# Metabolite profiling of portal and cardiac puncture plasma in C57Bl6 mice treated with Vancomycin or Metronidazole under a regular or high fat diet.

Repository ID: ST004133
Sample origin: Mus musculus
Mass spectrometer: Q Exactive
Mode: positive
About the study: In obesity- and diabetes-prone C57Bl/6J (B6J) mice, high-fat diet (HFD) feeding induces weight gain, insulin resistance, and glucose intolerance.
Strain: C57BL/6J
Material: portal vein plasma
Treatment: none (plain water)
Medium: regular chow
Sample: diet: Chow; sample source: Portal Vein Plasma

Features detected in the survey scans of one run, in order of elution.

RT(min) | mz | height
5.96 | 369.136 | 3.8e5
5.96 | 654.447 | 2.5e5
5.97 | 231.169 | 2.0e6
5.97 | 530.037 | 3.7e5
5.97 | 80.024 | 1.3e6
5.97 | 583.406 | 2.6e5
5.98 | 529.703 | 4.5e5
5.98 | 122.096 | 3.6e5
5.98 | 474.253 | 2.2e5
5.98 | 144.981 | 1.8e6
5.98 | 146.979 | 1.2e6
5.98 | 339.204 | 5.3e5
5.98 | 288.287 | 5.1e5
5.98 | 156.032 | 4.2e5
5.98 | 314.303 | 2.4e5
5.98 | 530.371 | 2.3e5
5.98 | 172.205 | 2.2e5
5.99 | 705.480 | 2.7e5
5.99 | 79.019 | 3.4e5
6.00 | 218.047 | 1.6e6
6.00 | 132.076 | 2.4e5
6.01 | 509.157 | 5.6e5
6.01 | 414.285 | 2.2e5
6.01 | 171.148 | 5.2e5
6.01 | 217.153 | 3.4e6
6.01 | 564.059 | 3.1e5
6.01 | 282.046 | 2.6e5
6.02 | 131.162 | 1.9e6
6.02 | 630.164 | 3.1e5
6.02 | 510.355 | 3.6e5
6.03 | 103.052 | 3.3e5
6.03 | 182.189 | 2.9e5
6.03 | 494.339 | 2.3e5
6.04 | 463.813 | 8.1e5
6.04 | 617.427 | 2.7e5
6.04 | 508.836 | 2.7e5
6.04 | 584.287 | 2.7e5
6.04 | 465.811 | 2.6e6
6.04 | 353.220 | 1.6e6
6.04 | 515.363 | 7.8e5
6.04 | 469.807 | 7.5e5
6.04 | 288.104 | 5.1e5
6.04 | 388.105 | 3.0e5
6.04 | 355.120 | 2.6e5
6.04 | 625.426 | 2.5e5
6.04 | 195.148 | 2.2e5
6.05 | 388.058 | 3.5e5
6.05 | 193.099 | 3.5e5
6.05 | 131.155 | 3.2e5
6.05 | 103.053 | 4.7e5
6.05 | 79.018 | 2.9e5
6.05 | 139.020 | 7.4e5
6.05 | 186.221 | 3.9e5
6.05 | 563.724 | 3.5e5
6.05 | 167.014 | 2.6e5
6.06 | 409.063 | 3.0e6
6.06 | 773.154 | 2.7e6
6.06 | 96.769 | 8.6e5
6.06 | 425.037 | 7.1e5
6.06 | 391.071 | 6.8e5
6.06 | 202.215 | 5.8e5
6.06 | 637.462 | 2.6e5
6.06 | 545.374 | 2.3e5
6.06 | 306.240 | 2.2e5
6.06 | 158.026 | 1.0e6
6.07 | 231.115 | 7.3e5
6.07 | 534.345 | 3.5e5
6.07 | 544.713 | 4.1e5
6.07 | 131.155 | 3.6e5
6.07 | 597.747 | 2.6e5
6.08 | 319.220 | 2.8e5
6.09 | 302.212 | 3.0e5
6.09 | 183.091 | 2.9e5
6.09 | 145.169 | 2.3e5
6.09 | 81.017 | 2.1e6
6.09 | 198.184 | 4.9e5
6.09 | 228.267 | 3.3e6
6.09 | 120.047 | 2.2e5
6.10 | 250.078 | 1.6e6
6.10 | 465.319 | 2.7e5
6.10 | 81.017 | 2.1e6
6.10 | 172.205 | 3.1e5
6.10 | 415.251 | 2.5e5
6.10 | 676.459 | 2.3e5
6.11 | 460.308 | 7.3e5
6.11 | 202.052 | 6.1e5
6.11 | 300.198 | 3.9e5
6.11 | 544.379 | 3.3e5
6.12 | 437.233 | 1.1e6
6.12 | 578.400 | 2.6e5
6.12 | 430.227 | 7.1e5
6.12 | 118.085 | 3.6e5
6.12 | 477.167 | 2.5e5
6.12 | 87.055 | 2.4e5
6.13 | 274.089 | 1.9e6
6.13 | 254.210 | 8.1e5
6.13 | 173.077 | 2.7e5
6.14 | 455.185 | 3.7e6
6.14 | 223.106 | 3.3e6
6.14 | 228.096 | 1.2e6
